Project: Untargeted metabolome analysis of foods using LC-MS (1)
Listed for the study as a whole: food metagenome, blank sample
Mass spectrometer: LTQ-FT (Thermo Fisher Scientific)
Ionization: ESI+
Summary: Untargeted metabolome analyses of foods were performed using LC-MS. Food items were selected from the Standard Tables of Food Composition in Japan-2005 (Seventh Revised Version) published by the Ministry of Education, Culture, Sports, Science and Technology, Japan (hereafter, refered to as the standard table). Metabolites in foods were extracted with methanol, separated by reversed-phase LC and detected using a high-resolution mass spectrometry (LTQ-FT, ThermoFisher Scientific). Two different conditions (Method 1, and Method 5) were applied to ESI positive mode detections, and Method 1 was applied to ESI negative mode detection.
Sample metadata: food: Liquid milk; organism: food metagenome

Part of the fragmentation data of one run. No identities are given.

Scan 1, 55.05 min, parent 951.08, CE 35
strong (>30%): 770.1082 857.2728 878.5815 912.5195 918.5723
medium (5-30%): 268.0775 483.9003 731.6568 741.1407 787.2947 837.8527 841.8519 879.5721
weak (<5%): 865.5197

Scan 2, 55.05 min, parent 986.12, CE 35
strong (>30%): 882.0260 965.6663
medium (5-30%): 410.2509 631.2647 653.9882 742.2606 742.9382 792.6927 863.1372 865.7267 879.2506 902.4465 967.7588 970.2327

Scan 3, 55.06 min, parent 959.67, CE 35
strong (>30%): 744.7781 794.2850 853.7424 862.4106 941.4570
medium (5-30%): 320.3312

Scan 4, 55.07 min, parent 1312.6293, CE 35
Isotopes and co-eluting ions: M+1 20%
strong (>30%): 1045.3381

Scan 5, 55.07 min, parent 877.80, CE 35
strong (>30%): 736.3317 771.7581 813.4200 837.7994 846.2032 852.9671 853.9041
medium (5-30%): 392.3224 403.8219 488.4765 610.3502 722.6683 814.1519 863.7888

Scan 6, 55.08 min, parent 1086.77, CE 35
strong (>30%): 971.6138 972.4167 1032.2892 1060.6384 1068.2963
medium (5-30%): 1063.5472

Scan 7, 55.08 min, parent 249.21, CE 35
strong (>30%): 114.9592 172.9846
medium (5-30%): 174.8775 203.0408 231.1302
weak (<5%): 91.0540 116.9203 130.9105 147.0620 154.8497 159.1360 205.0108 221.0211 241.1298

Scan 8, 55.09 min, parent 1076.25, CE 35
strong (>30%): 754.3970 1009.4753
medium (5-30%): 360.3919 472.3156 625.5100 668.4737 672.5906 679.3385 792.1166 800.0823 960.6281 1048.8832

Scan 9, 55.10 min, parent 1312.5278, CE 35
strong (>30%): 892.2167 1092.3662
medium (5-30%): 495.0948 551.4958 1135.6345

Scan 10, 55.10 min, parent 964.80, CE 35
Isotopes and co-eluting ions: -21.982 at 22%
strong (>30%): 767.7707 831.1343 918.7533
medium (5-30%): 514.6601 621.9664 742.3300 831.9793 914.3956 945.8340

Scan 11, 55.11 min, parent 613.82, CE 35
strong (>30%): 594.8975 598.7592
medium (5-30%): 433.2675

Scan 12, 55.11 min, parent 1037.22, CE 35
strong (>30%): 350.6913 368.0359 701.6069 1019.9557
medium (5-30%): 510.2880

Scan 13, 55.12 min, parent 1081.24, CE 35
strong (>30%): 786.8291
medium (5-30%): 399.3707 701.5358 1022.6490 1067.2479

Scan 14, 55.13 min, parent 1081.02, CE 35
strong (>30%): 725.1766 729.2808 758.3965 850.5430 901.7587 912.8760 983.6680 1067.5062
medium (5-30%): 744.3297 803.6932 860.2993 872.0131 880.7097 1052.5649

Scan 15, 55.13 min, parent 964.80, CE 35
strong (>30%): 441.0918 500.0423 728.5965 809.7578 832.8865 863.6025 883.6915 899.3038 912.8179 943.7993 952.8725
medium (5-30%): 517.8263 636.7844 928.1064

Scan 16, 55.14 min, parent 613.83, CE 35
strong (>30%): 558.6340 566.8806
medium (5-30%): 433.0528

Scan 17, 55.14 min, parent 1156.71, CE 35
strong (>30%): 1113.5750
medium (5-30%): 880.4081

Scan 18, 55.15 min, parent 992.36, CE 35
strong (>30%): 604.1520 965.5946
medium (5-30%): 682.4906 699.7063 708.7820 818.6938 856.2031 956.1693 963.8340 964.5815 971.9476 973.8221

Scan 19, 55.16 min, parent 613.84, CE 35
strong (>30%): 338.2681 339.2337 412.1448 479.4785 568.2027 595.0949 596.2850

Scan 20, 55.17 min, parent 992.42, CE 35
strong (>30%): 869.9158 900.3240 919.9541 960.5372 968.9095 973.0105
medium (5-30%): 442.8528 658.9141 673.1251 778.0562 791.9215 815.3468 936.3392 958.8073

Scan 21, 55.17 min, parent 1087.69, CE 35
strong (>30%): 522.4743

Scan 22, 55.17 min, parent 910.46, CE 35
strong (>30%): 703.6578 754.8106 892.7370
medium (5-30%): 405.6767 642.7375 731.3505 746.0769 865.6390 902.1796

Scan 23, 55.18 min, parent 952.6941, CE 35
strong (>30%): 576.3066 749.5654 923.9418 933.7402
medium (5-30%): 284.7415 304.2108 531.8726 685.3953 757.4028 773.3636 803.7065 864.5269 894.5491 916.4787

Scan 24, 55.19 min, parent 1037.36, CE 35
strong (>30%): 496.4029 967.1936
medium (5-30%): 498.9026 503.5079 560.0300 583.7239 893.1797 1020.4690

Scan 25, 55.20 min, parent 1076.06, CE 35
strong (>30%): 682.5850 755.0519 781.3002 792.4116 1050.7861
medium (5-30%): 553.0537 625.6282 725.4036 802.4786 805.0016 826.4838 860.3616 983.3162 1058.0636

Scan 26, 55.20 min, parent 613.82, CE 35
strong (>30%): 595.8398
medium (5-30%): 318.3036 451.2850 492.9712 512.3219 568.8588 578.2095

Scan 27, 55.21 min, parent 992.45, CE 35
strong (>30%): 890.3798 899.6332 947.2914 970.5801
medium (5-30%): 427.9535 495.0026 507.4207 577.0779 583.4479 729.3775 734.4674 948.0251 960.7505 974.2797

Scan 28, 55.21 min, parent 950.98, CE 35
strong (>30%): 819.7579 852.5110 922.0005
medium (5-30%): 507.6649 528.5540 537.0559 615.3747 744.7304 876.4936 894.1434 922.8857 932.6838

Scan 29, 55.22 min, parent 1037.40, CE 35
strong (>30%): 768.7908 1016.8870 1020.4161
medium (5-30%): 448.9402 629.5088 733.8107 763.0090 807.2856 830.3759 949.6820 967.2529 983.8009 1030.9951

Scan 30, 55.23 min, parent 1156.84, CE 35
strong (>30%): 527.4859 696.5651 714.2269 898.9407 966.1895 983.6364 1095.9248 1121.8737
medium (5-30%): 459.1932 583.6613 777.5062 1035.5101

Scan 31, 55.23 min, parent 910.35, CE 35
strong (>30%): 759.7100 892.8828
medium (5-30%): 552.7134 872.0037 896.7123 899.2178

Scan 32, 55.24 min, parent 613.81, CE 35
strong (>30%): 351.1849 524.0463 578.4146 595.1799
medium (5-30%): 565.1304

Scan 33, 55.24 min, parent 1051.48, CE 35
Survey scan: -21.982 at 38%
strong (>30%): 852.3516 879.7865 1016.4370 1034.8475
medium (5-30%): 342.6620 442.0919 742.6088 858.9423 910.4911 1021.6968

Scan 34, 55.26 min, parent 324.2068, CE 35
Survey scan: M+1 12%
strong (>30%): 268.2679
weak (<5%): 212.2181

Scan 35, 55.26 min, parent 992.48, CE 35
strong (>30%): 518.3026 657.2772 681.0125 887.7949 895.1302 969.3870 978.2511
medium (5-30%): 516.8444 523.5214 668.6483 672.7153 864.3009 944.5073 955.9722

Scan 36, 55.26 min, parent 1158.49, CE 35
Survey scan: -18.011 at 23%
strong (>30%): 613.7117 668.5818 767.8765 869.3438
medium (5-30%): 650.7617 895.3843

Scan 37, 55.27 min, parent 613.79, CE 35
strong (>30%): 351.3585 364.8674 418.3394 514.3234 557.0937 572.1628 595.1024
medium (5-30%): 339.3824 492.3517

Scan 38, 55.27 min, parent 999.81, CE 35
strong (>30%): 448.5064 963.2852 982.7910

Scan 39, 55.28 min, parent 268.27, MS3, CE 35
strong (>30%): 212.1225
medium (5-30%): 252.3114
weak (<5%): 184.2381

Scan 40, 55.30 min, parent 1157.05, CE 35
strong (>30%): 1063.5963 1094.9626 1097.7096 1120.9622 1122.3193 1133.6932 1139.6062
medium (5-30%): 505.1396 722.1297 742.6057 743.5933 875.7266 1098.3706 1123.1704

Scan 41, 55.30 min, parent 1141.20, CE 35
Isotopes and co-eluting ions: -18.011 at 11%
strong (>30%): 1110.5533
medium (5-30%): 851.5771 1103.1965

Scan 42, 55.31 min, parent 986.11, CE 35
strong (>30%): 537.0576 731.7056 742.8291 772.3013 787.2469 826.0333 901.1897 941.5197 953.4475 969.4468
medium (5-30%): 635.1970 898.8184 967.6224 971.8374

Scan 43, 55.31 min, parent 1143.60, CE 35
strong (>30%): 436.7020 569.7091 738.3085 884.4458 1015.6456 1042.7330
medium (5-30%): 456.0630 630.3977 840.1198 1106.9712

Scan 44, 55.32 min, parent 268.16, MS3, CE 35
strong (>30%): 212.0528
medium (5-30%): 252.1469
weak (<5%): 184.0535

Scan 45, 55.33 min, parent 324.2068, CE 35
strong (>30%): 268.2002
weak (<5%): 212.1897

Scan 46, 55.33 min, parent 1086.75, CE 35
strong (>30%): 480.3093 839.6714 895.8444 1007.9211
medium (5-30%): 633.5190 918.6975 1032.6187 1077.7444

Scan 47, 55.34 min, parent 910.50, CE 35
strong (>30%): 767.7714 771.8944 820.4873 849.5883 868.2657
medium (5-30%): 374.7046 585.3454 646.9202 863.2101 893.8028
weak (<5%): 672.6658

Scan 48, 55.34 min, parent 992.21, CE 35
strong (>30%): 813.7612 963.8289
medium (5-30%): 442.1759 492.2384 609.5909 824.7573 859.7284 864.8202 875.5978 914.5972 946.2720 960.3386 970.2704 974.2644

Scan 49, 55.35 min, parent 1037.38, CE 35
strong (>30%): 884.8733 888.6881 1020.7681 1021.7422
medium (5-30%): 693.9978 923.0250 974.1377 982.8313 983.9429 1008.9104 1019.4897
weak (<5%): 974.8469

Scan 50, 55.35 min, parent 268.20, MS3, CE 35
strong (>30%): 212.0350
medium (5-30%): 252.1744
weak (<5%): 184.0938

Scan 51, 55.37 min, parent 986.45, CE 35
strong (>30%): 846.2527 850.4993 864.5298 870.4304 900.4155 905.8248 931.4684 940.1289 942.6713 957.6448 969.2238
medium (5-30%): 576.5871 791.9292 929.8759

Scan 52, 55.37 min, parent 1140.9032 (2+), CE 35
strong (>30%): 1936.9685 1961.8627
medium (5-30%): 1297.2859 1848.0941 1919.3634 1925.7936 1956.6013 1968.4996 1973.2507 1978.0594 1979.2922 1985.0658 1988.5808 1999.3147

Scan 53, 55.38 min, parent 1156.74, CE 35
strong (>30%): 1080.6160
medium (5-30%): 753.5082 794.2322 1121.3342

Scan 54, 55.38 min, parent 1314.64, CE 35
strong (>30%): 1197.1035 1295.7888
medium (5-30%): 596.0658 742.0043 981.5200 1058.0364 1130.5923 1301.7429
weak (<5%): 428.2222 878.3152 1195.6299

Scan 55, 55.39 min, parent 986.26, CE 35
strong (>30%): 856.0944 897.1267 947.8530 960.6566 963.0022 965.8274 969.2432
medium (5-30%): 678.3177 682.6356 825.4092 859.1929 943.4418 966.4673 969.9329

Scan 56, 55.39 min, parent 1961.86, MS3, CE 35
strong (>30%): 1877.6150 1926.3684 1935.9968 1942.4346 1953.1782
medium (5-30%): 1911.3093 1928.5452 1934.1731 1935.0095 1936.6907 1945.6338 1948.1033 1948.7639 1951.2522

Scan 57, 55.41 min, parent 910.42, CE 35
strong (>30%): 497.1005 788.3781 891.7529
medium (5-30%): 521.2880 855.8512

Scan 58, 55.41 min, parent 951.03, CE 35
strong (>30%): 829.3159 847.3251 849.6807 858.1126 905.2527 923.2910
medium (5-30%): 581.5051 761.9339 903.7665 912.7131 924.4767 928.7442 931.0637 933.5406

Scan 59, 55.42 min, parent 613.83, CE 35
strong (>30%): 576.1955
medium (5-30%): 314.2935 317.3385 340.2347 355.0545 371.4168 427.1837 439.2805 558.2487 596.1481 596.9979

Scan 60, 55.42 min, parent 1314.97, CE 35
strong (>30%): 742.4619 1083.6453 1151.8826 1217.9570 1286.0581 1288.9360 1292.3916 1296.0122
medium (5-30%): 599.3961 616.0680 683.6595 737.5805 876.5170 1084.8315
